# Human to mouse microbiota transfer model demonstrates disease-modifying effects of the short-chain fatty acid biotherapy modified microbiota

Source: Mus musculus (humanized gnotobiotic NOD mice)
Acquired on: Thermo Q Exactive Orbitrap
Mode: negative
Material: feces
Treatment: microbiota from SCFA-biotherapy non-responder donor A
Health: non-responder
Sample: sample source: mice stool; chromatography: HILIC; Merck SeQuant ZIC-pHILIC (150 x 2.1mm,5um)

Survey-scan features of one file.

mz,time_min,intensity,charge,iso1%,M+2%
106.0409,2.02,4.2e6,1,5,-
493.3348,3.11,6.6e6,1,32,9
465.3038,3.13,4.1e7,1,29,-
477.3036,3.13,4.4e6,1,35,-
479.3194,3.13,4.3e6,-,-,-
491.3192,3.14,3.6e6,1,27,-
461.2481,3.14,3.3e6,2,65,-
509.3282,3.14,2.6e6,-,-,-
507.3135,3.16,5.1e6,1,33,-
593.4776,3.17,4.5e6,1,39,-
567.4621,3.19,3.2e6,-,-,-
574.4515,3.19,2.8e6,-,-,-
467.3060,3.19,2.7e6,-,-,-
481.2983,3.20,7.1e6,1,37,-
479.2839,3.20,3.2e6,-,-,-
552.3366,3.22,4.2e6,1,39,-
523.3056,3.23,2.6e6,-,-,-
355.2851,3.26,1.0e7,-,-,-
311.1684,3.26,4.0e6,-,-,-
293.1771,3.26,2.9e6,-,-,-
284.2678,3.29,1.6e7,-,-,-
279.1821,3.29,9.0e6,-,-,-
330.2519,3.29,8.4e6,-,-,-
281.1974,3.29,5.6e6,-,-,-
281.2901,3.29,3.9e6,-,-,-
469.3311,3.29,2.7e6,-,-,-
305.2486,3.32,2.4e7,1,26,-
281.2485,3.34,1.1e9,-,-,-
327.2328,3.34,1.0e8,1,23,-
283.2653,3.34,7.4e7,-,-,-
329.2488,3.34,3.4e7,-,-,-
325.1838,3.34,4.9e6,-,-,-
265.1478,3.34,4.9e6,-,-,-
271.2285,3.34,2.7e6,-,-,-
495.3108,3.34,2.7e6,-,-,-
309.2798,3.35,2.0e7,1,25,-
497.2923,3.35,4.5e6,-,-,-
269.2487,3.37,1.2e7,-,-,-
563.5020,3.37,7.1e6,-,-,-
331.2640,3.37,6.4e6,-,-,-
327.2522,3.37,5.0e6,-,-,-
282.2517,3.38,2.1e8,-,-,-
301.2172,3.38,2.9e7,1,33,-
279.2009,3.38,1.9e7,-,-,-
307.2645,3.38,8.7e6,-,-,-
211.1338,3.38,7.8e6,-,-,-
509.2881,3.38,5.7e6,-,-,-
343.2277,3.40,5.4e6,-,-,-
634.5116,3.40,5.2e6,-,-,-
309.2225,3.40,3.9e6,-,-,-
92.0656,3.40,2.9e6,-,-,-
635.5232,3.41,8.8e6,1,64,-
278.2362,3.41,4.4e6,-,-,-
295.2642,3.41,3.3e6,-,-,-
279.2327,3.43,2.3e9,1,20,-
561.4881,3.43,2.0e7,1,40,-
187.0974,3.43,8.5e6,-,-,-
493.2937,3.43,5.8e6,-,-,-
631.4930,3.43,5.3e6,-,-,-
277.2171,3.45,6.0e8,1,20,-
303.2329,3.45,5.1e7,1,24,-
559.4724,3.45,2.5e7,1,37,-
267.2329,3.45,1.8e7,-,-,-
535.4721,3.45,9.6e6,-,-,-
251.2016,3.45,5.2e6,-,-,-
279.1911,3.46,1.2e7,-,-,-
279.2585,3.46,9.5e6,-,-,-
255.2328,3.48,4.7e8,1,18,2
557.4562,3.48,9.0e6,1,54,-
253.2171,3.49,9.0e7,1,21,-
285.2429,3.49,3.7e6,-,-,-
239.2016,3.51,3.5e6,-,-,-
295.2277,3.54,5.4e7,1,27,-
299.2593,3.54,2.6e7,1,29,-
265.2168,3.54,3.4e6,-,-,-
241.2171,3.55,1.2e8,1,17,-
227.2015,3.55,4.5e7,1,21,-
279.2743,3.55,1.0e7,-,-,-
469.2564,3.55,6.5e6,-,-,-
483.2731,3.55,5.9e6,-,-,-
297.2433,3.57,6.9e7,1,24,-
293.2120,3.57,2.6e7,1,27,-
486.2599,3.57,8.3e6,-,-,-
309.2069,3.57,6.8e6,-,-,-
293.1762,3.57,4.3e6,-,-,-
268.2363,3.57,3.6e6,-,-,-
225.1856,3.57,2.8e6,-,-,-
633.5088,3.58,1.1e7,-,-,-
289.6298,3.58,6.2e6,-,-,-
369.2641,3.58,4.4e6,-,-,-
353.2695,3.60,8.1e6,-,-,-
269.2119,3.60,5.6e6,-,-,-
537.4871,3.60,3.4e6,-,-,-
199.1702,3.61,1.9e7,-,-,-
488.2748,3.61,6.5e6,-,-,-
213.1859,3.61,3.8e6,-,-,-
311.2225,3.63,1.6e7,-,-,-
311.2956,3.63,2.9e6,-,-,-
295.2640,3.64,3.8e6,-,-,-
567.2979,3.64,3.6e6,-,-,-
307.1914,3.64,3.1e6,-,-,-
472.3507,3.66,3.5e6,-,-,-
281.2734,3.66,3.4e6,-,-,-
311.1684,3.66,2.6e6,-,-,-
271.2280,3.67,1.1e7,-,-,-
226.1119,3.67,6.3e6,-,-,-
320.7300,3.67,2.8e6,-,-,-
313.2383,3.69,7.3e7,1,22,-
289.1280,3.69,1.6e7,-,-,-
279.1725,3.69,6.7e6,-,-,-
281.2996,3.69,4.5e6,-,-,-
486.2246,3.69,3.8e6,-,-,-
851.4740,3.69,3.5e6,-,-,-
261.1786,3.69,3.1e6,-,-,-
281.1303,3.70,2.3e7,-,-,-
483.3108,3.70,2.1e7,-,-,-
497.2929,3.70,3.0e6,-,-,-
312.2274,3.72,5.3e6,-,-,-
552.3356,3.72,3.6e6,-,-,-
315.2544,3.73,7.2e6,-,-,-
322.7454,3.73,3.3e6,-,-,-
311.2954,3.75,3.7e6,-,-,-
636.5277,3.75,3.1e6,-,-,-
283.1911,3.75,3.0e6,-,-,-
255.1329,3.76,1.3e7,2,36,-
484.3145,3.76,6.4e6,-,-,-
377.2326,3.76,3.8e6,-,-,-
263.6322,3.76,3.3e6,-,-,-
281.6318,3.78,1.0e7,-,-,-
320.2279,3.78,6.1e6,-,-,-
247.1624,3.78,5.0e6,-,-,-
171.1390,3.78,4.7e6,-,-,-
489.2797,3.78,3.3e6,-,-,-
281.2896,3.78,2.6e6,-,-,-
583.2758,3.79,5.4e6,-,-,-
531.2993,3.79,5.1e6,1,41,-
496.2691,3.79,4.5e6,-,-,-
310.2832,3.81,4.5e6,-,-,-
461.3621,3.81,2.8e6,-,-,-
324.2176,3.82,3.8e6,-,-,-
552.3363,3.82,2.7e6,-,-,-
305.1753,3.84,6.5e6,-,-,-
482.2531,3.84,6.0e6,-,-,-
485.3268,3.85,2.1e7,1,34,-
255.1604,3.85,2.6e6,-,-,-
157.1232,3.87,2.2e7,1,10,-
179.0912,3.87,9.8e6,-,-,-
359.1898,3.91,6.1e6,-,-,-
512.2691,3.91,3.1e6,-,-,-
524.3001,3.93,2.6e6,-,-,-
199.1340,3.94,2.8e6,-,-,-
480.3098,3.96,3.5e6,-,-,-
269.1756,3.96,3.2e6,-,-,-
637.5388,3.96,3.0e6,-,-,-
291.1373,3.96,2.9e6,-,-,-
281.1976,3.97,3.3e6,-,-,-
263.6320,3.97,2.7e6,-,-,-
281.2072,3.99,2.9e6,-,-,-
282.6398,4.00,1.9e7,-,-,-
322.2435,4.00,5.1e6,-,-,-
290.6374,4.02,1.1e7,-,-,-
279.2586,4.02,7.5e6,-,-,-
565.2830,4.02,6.0e6,-,-,-
581.2785,4.02,2.9e6,-,-,-
287.2230,4.03,6.3e6,-,-,-
143.1075,4.03,3.9e6,-,-,-
155.1076,4.03,3.8e6,-,-,-
261.1783,4.03,2.8e6,-,-,-
354.2729,4.03,2.6e6,-,-,-
282.1383,4.05,4.8e7,-,-,-
279.2742,4.05,5.4e6,-,-,-
297.1130,4.06,1.0e7,-,-,-
259.2065,4.06,4.6e6,-,-,-
255.6345,4.08,2.9e6,-,-,-
329.2329,4.09,2.0e7,-,-,-
433.3319,4.09,3.5e6,-,-,-
489.2824,4.09,3.0e6,-,-,-
340.1873,4.09,2.9e6,-,-,-
471.3471,4.11,7.4e6,-,-,-
809.4683,4.11,4.6e6,-,-,-
389.2698,4.11,3.0e6,-,-,-
566.2866,4.11,2.8e6,-,-,-
331.2484,4.12,1.1e7,-,-,-
375.1841,4.14,5.5e6,-,-,-
330.2358,4.14,4.1e6,-,-,-
452.2781,4.17,1.9e7,-,-,-
339.1560,4.17,1.4e7,1,23,-
391.2118,4.17,3.1e6,-,-,-
404.2732,4.17,2.9e6,-,-,-
476.2767,4.17,2.9e6,-,-,-
471.3123,4.17,2.7e6,-,-,-
332.2526,4.17,2.6e6,-,-,-
556.3258,4.18,6.0e6,-,-,-
279.2585,4.18,5.0e6,-,-,-
595.3490,4.18,3.8e6,-,-,-
219.1753,4.18,2.6e6,-,-,-
296.1637,4.21,6.2e6,-,-,-
403.2699,4.23,1.2e7,-,-,-
279.2925,4.24,5.0e6,-,-,-
438.2622,4.27,2.5e7,-,-,-
